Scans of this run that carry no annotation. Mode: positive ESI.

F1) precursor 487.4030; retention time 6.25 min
abundant [>30%]	61.9076, 107.0873, 118.9729, 153.1142, 165.0916, 173.1352, 179.9393, 221.1513, 245.2298, 261.1531, 279.1566, 279.1931, 297.2627, 313.2131, 318.2251, 391.1575, 453.8101, 485.3463

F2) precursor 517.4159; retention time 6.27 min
abundant [>30%]	515.3718
less abundant [10-30%]	91.0514, 111.0807, 142.0681, 163.0690, 181.0794, 191.1107, 193.1271, 194.2380, 217.1095, 235.1341, 249.2129, 270.1629, 305.1447, 333.2001, 482.8674, 499.3572, 515.2982

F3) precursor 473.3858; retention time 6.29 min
abundant [>30%]	91.0558, 95.0882, 117.0675, 119.0838, 121.1189, 133.1011, 137.0973, 145.0969, 159.0801, 167.1111, 171.1283, 173.0941, 188.1423, 189.0873, 212.0672, 229.0947, 253.1872, 367.3133

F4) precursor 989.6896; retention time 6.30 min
abundant [>30%]	171.0985, 191.1134, 335.2432, 347.0979, 349.1882, 363.2118, 391.2044, 497.3306, 513.3538, 519.3229, 571.3005, 662.3904, 733.3644, 733.4834, 734.3636, 827.5569, 985.6262, 987.5770

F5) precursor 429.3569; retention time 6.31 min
abundant [>30%]	47.9934, 107.0830, 113.0851, 119.1249, 130.0743, 135.1162, 163.0337, 170.1117, 173.1283, 177.0905, 197.1340, 199.0764, 199.1466, 256.2055, 257.1932, 261.2175, 263.0914, 275.1938

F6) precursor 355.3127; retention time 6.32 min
abundant [>30%]	96.1129, 105.0672, 109.0447, 109.1008, 110.9761, 135.1139, 149.0884, 157.0965, 169.0163, 175.1489, 177.0092, 193.1257, 221.0952, 224.0321, 235.1436, 252.8143, 344.0536, 353.1759

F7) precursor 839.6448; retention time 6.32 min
abundant [>30%]	137.1440, 151.1228, 223.1371, 228.1404, 313.2115, 313.2909, 317.2130, 334.1994, 335.2203, 355.2770, 555.1031, 681.4648, 697.3978, 765.4736, 768.4709, 835.5454, 836.5219, 837.5415

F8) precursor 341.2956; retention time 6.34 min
abundant [>30%]	49.9289, 91.0484, 105.0317, 143.0397, 158.1202, 163.0808, 173.0944, 188.1154, 210.1981, 242.0764, 248.0407, 255.1850, 259.0336, 275.1841, 293.1732, 305.1453, 305.2426, 318.2113

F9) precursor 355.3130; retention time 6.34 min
abundant [>30%]	78.9415, 95.0341, 99.9701, 123.0703, 151.8669, 161.1275, 195.0263, 204.9154, 235.1590, 240.0510, 243.0334, 247.0864, 267.1908, 315.1927, 327.8535, 336.1984, 351.9142, 353.2758

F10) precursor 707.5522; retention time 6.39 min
abundant [>30%]	124.9991, 149.1378, 171.1075, 184.0743, 325.1933, 355.2822, 365.1381, 407.2757, 413.2610, 477.3167, 481.3569, 505.3968, 687.5566, 704.4376, 705.4130, 705.4611, 705.5948, 706.0491

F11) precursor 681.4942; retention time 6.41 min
abundant [>30%]	121.0979, 325.1968, 376.2441, 493.3313, 678.4207, 678.4774, 679.4336
less abundant [10-30%]	137.0951, 153.0724, 159.1168, 184.0671, 241.1889, 337.1084, 379.2695, 495.3407, 565.3114, 567.4173, 663.4489

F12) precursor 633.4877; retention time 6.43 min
abundant [>30%]	93.0727, 147.0607, 149.0967, 169.0887, 181.0989, 191.1109, 209.1335, 210.1374, 227.1263, 263.1365, 264.1633, 282.1616, 288.1825, 315.1642, 317.1765, 569.4088, 571.4416, 631.4109

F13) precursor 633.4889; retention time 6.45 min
abundant [>30%]	109.1029, 111.0851, 133.1037, 147.8455, 157.0991, 164.9360, 181.1659, 202.9162, 317.1772, 318.1757, 319.2251, 329.1764, 335.1897, 514.3192, 613.4972, 630.3878, 631.3698, 631.4346

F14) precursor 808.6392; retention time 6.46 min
abundant [>30%]	184.0732
less abundant [10-30%]	125.0024, 355.2812, 650.4453
low abundance [<10%]	110.1022, 137.0952, 153.0651, 185.0817, 195.0992, 215.1024, 228.1375, 353.2376, 359.2221, 449.3017, 450.2506, 478.3300, 555.3776, 575.3177

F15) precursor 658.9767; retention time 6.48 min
abundant [>30%]	149.0936, 167.1087, 229.1585, 243.2192, 311.2587, 319.1879, 351.2153, 353.2393, 355.2816, 471.3382, 473.3644, 624.4750, 655.4611, 656.3268, 656.4466, 657.4293, 657.4739
less abundant [10-30%]	473.3559

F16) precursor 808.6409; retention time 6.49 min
abundant [>30%]	184.0731
less abundant [10-30%]	184.1077, 185.0768, 461.2708, 473.2808, 611.3463, 650.4368, 651.4332, 805.4825, 806.5435, 806.8239
low abundance [<10%]	104.1204, 175.1541, 348.1970, 511.3494, 638.3912, 763.4637, 805.5622

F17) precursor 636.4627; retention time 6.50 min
abundant [>30%]	317.1705, 633.3275, 633.4179, 634.3311, 634.3738, 634.4267
less abundant [10-30%]	149.1369, 168.1152, 183.8467, 229.1555, 239.2442, 307.2550, 335.1825, 341.2044, 423.3268, 435.3373, 551.7906, 634.1574

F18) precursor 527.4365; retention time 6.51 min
abundant [>30%]	95.0863, 162.1638, 175.1499, 188.1561, 190.1318, 205.1686, 213.1285, 233.1139, 289.1553, 297.1735, 373.2291, 391.2950, 413.2865, 469.3347, 483.3200, 513.3288, 525.3049, 525.3741

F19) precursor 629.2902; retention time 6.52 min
abundant [>30%]	261.1099, 317.1714, 409.1242, 507.1986
less abundant [10-30%]	99.0791, 152.1093, 185.1331, 191.0969, 262.1121, 263.1732, 302.8529, 325.1916, 331.1534, 333.1908, 349.8015, 355.2774, 508.2077, 627.3837

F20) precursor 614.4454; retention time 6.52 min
abundant [>30%]	125.0991, 158.9612, 171.1192, 191.1051, 199.1112, 201.0281, 213.1080, 219.1359, 288.1866, 335.2307, 361.2002, 363.2656, 417.3132, 531.3747, 595.4178, 611.3773, 612.3478, 612.3921

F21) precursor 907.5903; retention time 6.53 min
abundant [>30%]	283.0192, 647.4836, 648.4780, 648.5109, 903.6035, 904.5427, 905.5297
less abundant [10-30%]	137.1299, 184.0705, 273.2309, 377.2675, 515.3227, 517.2810, 533.3103, 551.3359, 552.3277, 629.4731, 665.4943

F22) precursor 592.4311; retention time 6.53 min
abundant [>30%]	551.3272, 589.4079
less abundant [10-30%]	151.1177, 169.1092, 233.1137, 280.2271, 291.1672, 293.1692, 349.2645, 366.2317, 426.2939, 551.4076, 552.3348, 553.3425, 558.8445, 575.3883, 590.3737, 590.4062

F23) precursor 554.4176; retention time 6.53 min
abundant [>30%]	147.1135, 245.1433, 319.2260, 535.4012, 551.3265, 551.4016, 552.3395
less abundant [10-30%]	144.0950, 177.0539, 255.1622, 260.2250, 285.1889, 298.7625, 307.1488, 339.1393, 371.2240, 497.3693, 537.3835

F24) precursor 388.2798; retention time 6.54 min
abundant [>30%]	176.1059, 276.1201
less abundant [10-30%]	103.0532, 106.0788, 147.1231, 148.1126, 150.0975, 154.1961, 163.9971, 166.1125, 167.1032, 179.0891, 179.8911, 184.0812, 194.1201, 216.1026, 254.1118, 328.2219

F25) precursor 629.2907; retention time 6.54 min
abundant [>30%]	261.1084, 409.1269, 507.2006
less abundant [10-30%]	105.0352, 204.1437, 262.1129, 267.1487, 287.0876, 315.1578, 333.1657, 388.2462, 410.1317, 449.1462, 508.1931, 517.3487, 592.3725, 592.8769, 627.4205

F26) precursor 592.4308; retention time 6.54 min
abundant [>30%]	105.1083, 200.1578, 203.1624, 237.1101, 311.2540, 312.2590, 351.2124, 355.2856, 391.2042, 431.3796, 551.3329, 589.3862, 589.3944, 590.3266, 590.3669, 590.4088
less abundant [10-30%]	307.1836, 552.3422

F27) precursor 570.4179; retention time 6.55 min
abundant [>30%]	113.1293, 122.0617, 133.0873, 179.1105, 188.0997, 271.2032, 291.0314, 298.1681, 361.1499, 362.2353, 437.2933, 501.3914, 527.3243, 567.3373, 567.3738, 568.3671
less abundant [10-30%]	111.0786, 173.1274

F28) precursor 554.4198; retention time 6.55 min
abundant [>30%]	135.1304, 161.1347, 200.8110, 252.1598, 261.2589, 267.1252, 302.2189, 317.1544, 360.1756, 362.3375, 371.2532, 418.2927, 505.3587, 550.8608, 551.3459, 551.3813, 552.3535, 552.7293

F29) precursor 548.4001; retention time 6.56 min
abundant [>30%]	545.3406, 546.3445
less abundant [10-30%]	147.0751, 194.0830, 213.0328, 261.1081, 267.1515, 269.1183, 277.1501, 277.1799, 311.2507, 315.0970, 329.1653, 333.2059, 334.9049, 436.2549, 437.3562, 491.3138

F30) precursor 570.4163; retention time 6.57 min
abundant [>30%]	176.2242, 205.2085, 225.1615, 255.0196, 304.0934, 321.2469, 369.2598, 375.1988, 417.2648, 421.2592, 471.2755, 567.3723, 568.3766
less abundant [10-30%]	149.1284, 191.1878, 232.1616, 290.2588, 311.1595

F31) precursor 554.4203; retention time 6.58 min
abundant [>30%]	123.0768, 151.1178, 193.1227, 227.1801, 253.1399, 261.1495, 273.1260, 308.1361, 311.2499, 366.2016, 383.3000, 418.7529, 483.3442, 495.3396, 551.3550, 551.3624, 552.3593, 552.4003

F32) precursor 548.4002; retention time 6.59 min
abundant [>30%]	435.2714, 545.3466, 546.3497
less abundant [10-30%]	76.0895, 123.1143, 149.0593, 189.0382, 227.1382, 233.9254, 249.1456, 251.1650, 266.0347, 270.2384, 318.1791, 337.2473, 365.2547, 471.3318, 488.2995

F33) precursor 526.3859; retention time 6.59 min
abundant [>30%]	167.1068, 173.1326, 193.0621, 227.1293, 233.1068, 311.2577, 324.1947, 325.2034, 347.2589, 356.7688, 357.2648, 387.2484, 467.3451, 471.3373, 479.3437, 523.3563, 524.3597, 524.3934

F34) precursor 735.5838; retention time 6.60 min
abundant [>30%]	151.1105, 153.0896, 209.1182, 225.0721, 233.0776, 242.1721, 267.1143, 328.0984, 435.2408, 437.2184, 463.3535, 548.3536, 719.5665, 731.4666, 732.4562, 733.3997, 733.4477, 733.4850

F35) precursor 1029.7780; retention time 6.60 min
abundant [>30%]	121.0993, 125.0948, 181.1230, 195.1023, 229.1476, 241.1458, 243.1448, 251.1664, 270.2090, 309.1894, 365.2177, 473.2505, 491.3471, 503.3273, 643.3952, 877.5362, 1027.5934, 1027.6521

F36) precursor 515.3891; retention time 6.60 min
abundant [>30%]	123.1143, 191.1054, 191.1823, 287.1465, 321.2388, 323.1429, 399.2944, 455.3015, 481.3572, 497.3553, 512.3397, 513.3537, 513.7824
less abundant [10-30%]	121.1030, 210.1232, 351.1942, 364.2711, 458.2924

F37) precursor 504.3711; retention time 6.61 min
abundant [>30%]	166.0896, 199.1718, 233.0776, 233.1165, 293.2084, 377.2172, 395.2149, 403.1250, 498.0477, 501.8181, 502.3269, 502.3792
less abundant [10-30%]	111.1311, 251.1412, 267.1158, 295.2282, 423.2534, 501.3156

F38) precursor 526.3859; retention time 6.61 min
abundant [>30%]	107.0830, 139.0860, 159.1113, 161.1311, 171.1155, 179.0734, 246.1649, 251.0782, 253.3013, 298.1411, 317.2115, 321.2359, 337.2328, 451.3293, 523.3616, 524.3335, 524.3503, 524.3817

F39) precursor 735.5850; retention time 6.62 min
abundant [>30%]	165.0866, 261.1467, 321.2308, 393.2103, 417.2184, 437.2113, 547.3508, 731.4547, 732.4854, 733.4407
less abundant [10-30%]	111.0494, 150.1489, 262.1471, 319.2228, 371.2381, 378.3446, 420.2576, 548.3636

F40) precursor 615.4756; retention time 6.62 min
abundant [>30%]	91.0578, 97.0627, 121.0984, 133.1060, 156.0862, 191.1383, 203.0484, 209.1239, 239.1461, 284.9810, 317.1677, 332.3806, 379.2601, 430.2368, 511.2838, 567.3275, 601.4547, 613.4164

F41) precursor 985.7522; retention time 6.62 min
abundant [>30%]	110.0395, 161.0945, 184.0275, 249.1486, 255.0514, 317.1798, 349.2071, 351.2105, 392.1335, 503.2044, 517.3399, 563.3202, 663.4306, 665.4365, 982.5790, 983.5720, 983.6405, 983.7132

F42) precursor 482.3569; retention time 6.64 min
abundant [>30%]	125.0961, 149.0957, 151.1132, 175.1504, 201.1658, 215.1845, 221.1484, 230.1632, 255.1403, 264.2344, 283.2415, 331.1926, 407.3335, 435.8813, 448.4463, 449.3455, 451.4665, 467.3536

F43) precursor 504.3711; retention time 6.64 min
abundant [>30%]	46.9153, 121.0315, 191.1095, 205.1573, 205.1943, 207.1075, 231.1081, 233.1131, 251.1255, 273.1802, 293.2063, 387.2482, 409.3736, 439.3090, 485.3311, 501.3068, 502.3292, 502.3617

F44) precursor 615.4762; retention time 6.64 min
abundant [>30%]	106.0770, 107.0847, 109.0946, 151.0323, 161.1324, 179.1107, 191.0174, 194.0997, 210.0884, 213.1257, 266.2066, 317.1796, 317.2065, 321.1636, 326.2173, 406.7104, 575.3461, 613.4072

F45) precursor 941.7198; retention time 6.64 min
abundant [>30%]	99.0832, 123.9454, 165.0943, 214.0935, 331.1940, 409.2596, 419.3453, 427.2330, 441.2617, 492.3350, 528.2662, 547.3563, 595.3453, 613.2605, 613.3920, 680.4114, 937.5704, 939.5909

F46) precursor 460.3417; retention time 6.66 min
abundant [>30%]	102.0625, 125.0587, 145.1041, 148.0606, 179.1132, 193.1228, 201.1258, 213.1140, 229.2218, 309.1666, 311.2961, 338.7221, 355.8302, 364.1228, 381.2393, 390.3122, 391.4838, 457.3498

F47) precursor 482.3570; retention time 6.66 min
abundant [>30%]	104.9963, 121.8488, 147.1236, 187.1481, 192.0769, 196.1356, 215.1791, 253.8807, 271.2133, 295.2227, 319.2474, 325.2588, 333.2075, 358.2575, 407.3721, 437.3269, 479.3272, 480.3024

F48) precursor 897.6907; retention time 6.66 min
abundant [>30%]	53.0781, 53.9174, 151.1047, 225.1256, 340.2610, 363.1688, 411.2584, 471.2637, 477.2621, 493.3809, 533.3319, 541.2980, 664.4078, 783.4692, 834.8243, 893.5565, 893.6554, 894.5931

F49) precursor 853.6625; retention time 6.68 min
abundant [>30%]	133.0996, 135.1301, 183.9924, 189.1294, 227.1518, 229.1537, 311.2507, 435.2380, 439.2214, 487.3090, 501.2950, 664.4056, 676.4232, 683.3817, 846.4598, 850.5309, 851.4919, 851.5742

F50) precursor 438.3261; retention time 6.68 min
abundant [>30%]	109.1010, 111.0850, 114.1448, 123.1187, 133.0852, 137.0974, 145.1019, 184.1138, 187.1416, 228.1193, 233.2233, 268.1536, 356.6824, 368.9963, 390.9452, 399.3832, 414.0500, 435.3160

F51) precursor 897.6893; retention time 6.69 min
abundant [>30%]	166.0871, 184.0717, 232.9198, 233.1596, 335.1809, 439.3327, 479.3654, 491.3162, 579.3597, 586.3546, 713.4346, 802.7623, 814.5430, 893.5513, 893.6057, 894.6025, 895.5392, 895.5989

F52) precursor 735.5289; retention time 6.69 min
abundant [>30%]	73.9794, 133.0714, 170.1090, 251.9833, 365.1559, 421.2185, 433.2531, 461.2538, 489.3435, 547.3536, 549.3619, 599.3450, 718.4308, 719.4628, 720.4256, 732.4886, 733.4570, 733.5148

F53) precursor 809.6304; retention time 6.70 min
abundant [>30%]	107.0846, 158.1076, 184.0725, 185.0751, 189.1325, 211.1443, 265.1403, 269.1738, 493.2940, 495.2800, 525.3452, 626.3599, 807.3551, 807.5110, 807.5202, 807.5715
less abundant [10-30%]	58.0077, 109.0978

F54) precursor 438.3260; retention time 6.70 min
abundant [>30%]	110.1084, 133.0975, 139.0743, 147.1149, 157.0973, 177.1547, 203.1712, 211.1996, 225.1109, 227.1832, 249.1755, 254.1440, 262.2856, 273.2247, 363.3191, 385.1673, 428.3580, 435.2777

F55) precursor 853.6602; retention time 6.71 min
abundant [>30%]	63.9695, 95.0863, 171.1025, 335.1757, 371.2458, 383.2136, 400.9720, 469.3145, 491.2722, 500.2247, 565.3519, 587.6265, 634.8891, 697.4370, 789.5181, 834.4803, 850.4968, 851.5328

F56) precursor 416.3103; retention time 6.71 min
abundant [>30%]	93.0727, 97.1019, 121.1015, 144.0761, 147.0775, 151.1179, 173.0969, 180.1528, 205.1744, 215.1890, 287.1639, 329.1871, 370.2694, 373.2762, 399.1225, 414.3127, 414.4102, 414.7544

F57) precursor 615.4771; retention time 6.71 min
abundant [>30%]	111.1192, 135.1116, 137.0625, 165.9026, 171.1247, 173.1003, 209.0808, 267.1581, 310.1957, 313.2659, 330.1852, 337.2308, 339.2732, 351.2278, 401.3145, 421.2716, 443.3067, 613.4045

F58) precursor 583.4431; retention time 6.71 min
abundant [>30%]	111.0788, 151.1105, 173.1414, 189.1203, 244.1287, 251.1241, 257.1629, 263.1720, 293.2071, 311.2823, 317.1653, 483.3838, 507.3526, 551.3799, 563.8942, 580.3419, 581.3332, 581.3942

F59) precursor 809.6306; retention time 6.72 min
abundant [>30%]	125.0005, 143.0886, 184.0728, 289.1013, 351.2241, 365.1369, 377.2228, 441.2575, 499.2822, 806.5005, 807.5089
less abundant [10-30%]	166.1281, 273.0735, 295.2126, 346.2551, 405.2559, 478.3341, 669.4264

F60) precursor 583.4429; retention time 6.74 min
abundant [>30%]	69.9647, 133.1016, 141.0630, 153.0921, 170.1635, 177.0885, 182.9931, 227.1235, 263.1752, 277.2130, 323.2788, 393.3197, 400.2953, 519.3596, 548.3629, 567.3798, 580.3891, 581.3732

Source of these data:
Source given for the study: LapTop
MS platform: maXis
Study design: 47 runs from 96-well plate positions, measured on a maXis instrument.
Data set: LapTop v2
